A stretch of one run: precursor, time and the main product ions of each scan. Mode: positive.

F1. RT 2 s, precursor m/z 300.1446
large: 283.127; 282.160
medium: 159.086; 265.264; 168.053; 214.133; 258.165; 199.091; 206.171
small: 73.101; 169.991; 215.177; 192.191; 208.196; 232.265

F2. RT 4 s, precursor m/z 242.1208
large: 201.097; 199.912; 224.154; 182.063; 225.142
medium: 207.195; 208.011; 164.155; 184.095; 127.949; 167.187; 201.787; 170.207; 211.109; 155.146; 210.086
small: 205.230; 139.046

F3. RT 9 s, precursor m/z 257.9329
large: 241.218; 240.118; 216.944
medium: 239.144; 227.237; 125.115; 201.150; 155.179; 156.187; 231.254; 232.956; 197.086
small: 81.050; 123.122; 83.065; 204.810; 98.924; 159.196; 186.181; 134.120

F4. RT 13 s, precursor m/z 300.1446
large: 282.155; 283.146
medium: 168.131; 258.076; 264.223; 252.279; 255.248; 152.878; 237.086; 128.010; 199.018; 272.139; 190.154; 187.109; 200.171; 236.121
small: 212.096; 164.872; 123.063; 225.103; 114.043; 107.124; 158.100; 246.230; 276.862; 215.069; 216.109; 270.117

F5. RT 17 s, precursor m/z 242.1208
large: 181.942; 224.205; 225.142
medium: 234.276; 178.129; 141.039; 196.039; 238.087; 200.129; 169.154; 200.948; 198.114; 139.069
small: 182.922; 206.970; 135.098; 98.952; 143.041

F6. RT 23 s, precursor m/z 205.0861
large: 149.069
medium: 104.066; 187.043; 163.138; 165.172
small: 161.134; 164.016; 159.021; 158.020; 121.048; 169.193

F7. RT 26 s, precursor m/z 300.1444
large: 283.073; 282.221
medium: 265.124; 264.222; 268.099
small: 212.090; 255.191; 167.976; 142.958; 163.939; 240.918; 284.117; 280.189; 227.005

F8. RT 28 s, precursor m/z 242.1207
large: 225.188; 224.253; 182.087; 200.056; 200.979; 112.110
medium: 195.860; 156.015; 223.167; 183.152; 195.140; 180.847; 197.250; 160.165; 169.080
small: 171.110; 153.956; 207.201; 213.924

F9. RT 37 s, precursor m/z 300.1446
large: 282.322; 283.149
medium: 168.097; 242.227; 255.135; 202.215; 185.966
small: 265.073; 183.173; 266.104; 225.200; 66.092; 272.208; 176.083; 230.102; 210.188; 250.923; 211.161; 240.267; 185.063

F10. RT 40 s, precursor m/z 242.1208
large: 224.209; 225.034; 181.952
medium: 214.171; 223.223; 201.055; 111.080; 119.101; 214.923; 200.089; 196.885; 117.997; 164.167
small: 189.163; 125.083; 107.096; 81.033; 86.099; 198.027

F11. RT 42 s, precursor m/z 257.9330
large: 241.170; 216.976; 240.208
medium: 99.011; 198.248; 213.027; 239.218; 155.149; 230.255; 117.122
small: 171.086; 185.877; 221.902; 70.076; 104.070; 229.269; 202.027; 152.193; 221.131; 211.107; 126.135; 137.110

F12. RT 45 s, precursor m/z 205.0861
large: 187.214; 148.975
medium: 144.957; 125.100; 103.988; 161.156; 130.981
small: 177.065; 122.066; 133.065

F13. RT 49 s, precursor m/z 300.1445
large: 283.092; 282.265
medium: 168.000; 198.954; 264.090; 226.142
small: 100.137; 239.771; 254.049; 224.842; 148.082; 262.167; 188.118; 256.082

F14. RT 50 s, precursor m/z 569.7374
large: 471.775
medium: 470.936; 551.303; 552.418; 511.389; 524.661; 509.350; 560.746
small: 553.260; 439.192; 513.305; 550.583; 510.101; 507.052; 475.263; 561.579; 223.056; 472.824

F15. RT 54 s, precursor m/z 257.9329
large: 240.165; 241.045; 216.903
medium: 181.031; 136.959; 211.979; 235.019; 117.127; 195.024; 140.000; 159.203; 178.912; 166.009; 226.191; 215.118
small: 223.190; 216.063; 129.062; 197.082; 103.110; 200.241; 104.097; 129.977; 183.157; 99.073; 184.136

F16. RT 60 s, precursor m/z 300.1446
large: 283.065; 282.092
medium: 269.136; 264.090; 255.141; 85.093; 226.154; 239.141; 236.100
small: 201.116; 237.156; 256.060; 98.025; 227.102; 96.092; 111.096; 257.875; 250.068; 168.212; 158.081; 165.169

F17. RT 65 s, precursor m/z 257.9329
large: 240.069; 216.881; 241.047
medium: 239.108; 214.085; 198.194; 230.086; 188.020; 158.037; 212.161; 181.007; 196.869; 124.033; 170.163; 223.083; 171.102; 117.129; 200.951
small: 173.791; 215.010; 103.035; 189.059; 226.271; 141.926; 145.112; 138.096; 104.024; 237.819

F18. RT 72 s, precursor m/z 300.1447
large: 283.263; 282.273
medium: 255.208; 237.232; 210.816; 258.884; 185.103; 242.148; 123.086; 174.834; 239.243; 182.101; 227.128
small: 100.053; 258.218; 264.269; 186.127; 128.029; 124.159

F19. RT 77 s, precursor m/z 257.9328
large: 241.217; 217.054; 99.105
medium: 212.199; 103.070; 123.095; 213.218; 159.063; 230.223; 129.004; 223.224; 201.007; 220.991; 199.232; 204.121; 235.021
small: 174.206; 188.086; 196.054; 211.055; 186.098

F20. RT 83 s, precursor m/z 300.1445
large: 282.966
medium: 281.961; 168.052; 200.162; 143.083; 101.004; 281.110; 258.179
small: 254.135; 201.246; 212.070; 259.023; 256.934; 239.007; 211.176; 247.169; 242.284; 204.112; 208.088; 96.120

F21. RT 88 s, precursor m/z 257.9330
large: 216.947; 241.043; 240.005
medium: 229.213; 222.135; 223.055; 123.071; 239.155; 230.269; 134.939; 168.102; 195.093; 211.000; 204.998; 200.031; 127.168; 173.151
small: 188.098; 212.090; 118.850; 165.088; 174.028; 99.030; 183.146; 184.186; 199.120; 187.099; 215.092

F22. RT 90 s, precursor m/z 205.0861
large: 148.969
medium: 187.220; 146.977; 104.066
small: 188.177; 176.140; 177.178

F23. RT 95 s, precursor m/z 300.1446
large: 283.112; 282.192
medium: 255.232; 240.920; 211.051; 183.205; 202.035
small: 210.109; 283.733; 225.252; 259.120; 272.126; 239.927; 167.964; 125.007; 207.143; 126.010; 177.862; 256.092; 195.105

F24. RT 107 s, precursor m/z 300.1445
large: 283.130; 282.113
medium: 258.808; 179.072; 254.139; 199.099; 241.975
small: 215.174; 226.238; 176.082; 230.196; 146.161; 123.028; 166.167; 239.217

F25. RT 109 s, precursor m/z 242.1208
large: 224.223; 225.133
medium: 200.085; 196.054; 150.167; 211.793; 183.018; 174.208
small: 200.986; 183.948; 197.003; 198.228

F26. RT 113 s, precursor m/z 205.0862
large: 148.916
medium: 187.108; 105.061; 163.018
small: 145.022; 177.210; 164.916

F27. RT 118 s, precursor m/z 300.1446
large: 283.139; 282.181
medium: 241.116; 242.049; 265.297; 254.034; 193.918; 218.165
small: 222.213; 138.120; 151.951; 200.043; 225.008; 258.091

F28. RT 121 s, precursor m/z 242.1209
large: 224.137; 182.092
medium: 196.956; 226.060; 225.167; 155.001; 131.002; 109.087; 223.014
small: 208.831; 111.060; 151.028; 121.088; 196.183; 194.088; 206.094

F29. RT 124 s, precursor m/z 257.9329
large: 240.184; 241.098; 239.063; 214.073; 167.876; 58.975
medium: 165.040; 117.024; 99.080; 114.097; 183.135; 147.100; 100.139; 104.111; 137.988; 213.200; 199.880; 230.119; 198.236; 129.149; 86.077
small: 199.188; 159.082; 231.059; 212.019; 184.227; 154.970; 210.149

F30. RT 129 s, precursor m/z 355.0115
large: 308.932; 336.937; 294.917
medium: 292.917; 311.030; 247.177
small: 310.299; 209.055

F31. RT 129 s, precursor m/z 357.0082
large: 339.018; 311.009; 295.063; 297.047
medium: 247.053; 265.190; 313.057; 340.076; 312.115; 241.089; 296.014; 294.310
small: 283.095; 321.261; 266.998; 297.959; 257.083; 308.862

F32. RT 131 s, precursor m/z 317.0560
large: 271.012; 299.078; 289.060
medium: 256.193; 290.219
small: 275.176; 300.024; 291.219

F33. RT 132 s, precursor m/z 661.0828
large: 529.186; 536.213; 643.319; 629.249; 528.001; 584.967; 630.454; 331.065; 603.067; 562.959
medium: 335.062; 502.687; 617.041; 345.985; 581.803; 553.036; 642.634; 347.293; 546.215; 599.189; 626.466; 597.221; 587.104; 353.102; 491.257; 351.871; 611.129; 644.410

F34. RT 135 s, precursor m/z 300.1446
large: 282.100; 283.151; 242.023
medium: 272.113; 268.154; 254.005; 240.034; 211.051; 255.101; 256.034; 239.160; 236.984
small: 160.044; 235.861; 196.963; 224.245; 142.183; 281.195; 125.098; 114.016; 223.095; 277.082; 264.230; 60.014; 250.064; 263.190; 285.031

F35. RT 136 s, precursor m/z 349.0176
large: 331.279; 305.073; 210.075; 209.091
medium: 330.263; 303.338; 231.258; 261.146; 192.040; 163.109; 332.288
small: 313.160; 315.346; 285.217; 289.078; 233.160; 215.081; 208.095; 188.081; 193.246

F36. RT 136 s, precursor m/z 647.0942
large: 647.094
medium: 331.045
small: 299.139; 466.968; 287.055; 331.129; 299.103; 347.159; 315.134; 557.099; 618.172; 361.057; 529.207; 349.063; 615.247; 587.151; 539.085; 341.115; 215.128; 511.193; 287.139; 273.121; 289.118

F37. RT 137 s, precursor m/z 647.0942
large: 629.458; 615.201
medium: 547.332; 630.347; 529.277; 611.344; 530.284; 347.272; 349.200; 597.289; 628.436; 335.202; 549.141; 299.313; 591.375
small: 313.246; 467.004; 589.228; 480.199; 470.158; 546.577; 450.074; 331.209; 515.219; 512.211; 612.454; 539.202; 583.408

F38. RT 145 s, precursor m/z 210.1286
large: 192.096; 193.102
medium: 191.090; 150.085
small: 151.092; 149.079

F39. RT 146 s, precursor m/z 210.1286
large: 192.077; 193.071
medium: 191.089

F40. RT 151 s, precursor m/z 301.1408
large: 301.143
medium: 240.233; 255.113
small: 283.109; 245.079

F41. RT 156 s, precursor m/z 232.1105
large: 214.040; 215.037
medium: 173.042; 96.009; 96.914; 188.159
small: 187.153; 197.148; 190.106

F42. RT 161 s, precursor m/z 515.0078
large: 186.996; 268.999
medium: 104.992

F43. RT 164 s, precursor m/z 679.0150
large: 268.999; 186.996
medium: 104.992; 350.918
small: 268.918

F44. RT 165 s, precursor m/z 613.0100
large: 186.996; 268.999; 226.988; 202.970; 285.177; 104.992; 284.973
medium: 203.174; 367.180; 120.966; 128.954; 144.985; 241.004
small: 284.887; 268.917

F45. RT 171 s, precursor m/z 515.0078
large: 186.996; 268.999; 104.992
small: 128.954; 268.916

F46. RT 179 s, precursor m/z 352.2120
large: 166.957; 276.196; 352.209
medium: 164.931; 213.128; 290.058; 266.878; 128.954; 121.088; 171.119; 121.065; 307.263; 173.116
small: 184.967; 171.081; 180.905; 164.960; 149.094; 204.143; 292.878; 155.142; 136.058; 277.337; 215.765; 222.265

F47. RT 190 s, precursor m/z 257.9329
large: 240.224; 241.184; 198.122; 239.119
medium: 211.243; 136.117; 200.062; 212.124; 222.161; 223.236; 183.094; 195.170; 168.208; 154.990; 230.153; 159.137; 225.979; 109.074; 101.032; 225.009; 78.103; 174.087
small: 141.123; 186.038; 117.150; 151.937; 208.946; 214.147

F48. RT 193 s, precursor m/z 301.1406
large: 301.144
medium: 240.233
small: 106.065; 245.079

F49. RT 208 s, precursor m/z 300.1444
large: 283.145; 282.105
medium: 240.062
small: 240.976; 168.053

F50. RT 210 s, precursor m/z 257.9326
large: 239.140; 240.263; 217.013; 241.092; 85.055
medium: 229.003; 117.899; 117.050; 173.084; 230.070; 156.053; 211.205; 181.113; 169.095; 179.084; 215.011; 216.162; 96.894; 201.074; 119.102
small: 197.123; 226.116; 165.140; 223.249; 178.132; 183.116; 99.024; 109.017

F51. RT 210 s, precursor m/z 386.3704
large: 306.852
medium: 266.878; 164.930; 300.856; 322.819
small: 368.340; 180.905; 373.334

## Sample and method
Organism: Homo sapiens
MS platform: LTQ Velos ETD
Clinical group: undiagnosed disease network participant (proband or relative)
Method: LC-MS/MS lipidomics positive mode
Material: blood plasma
Study: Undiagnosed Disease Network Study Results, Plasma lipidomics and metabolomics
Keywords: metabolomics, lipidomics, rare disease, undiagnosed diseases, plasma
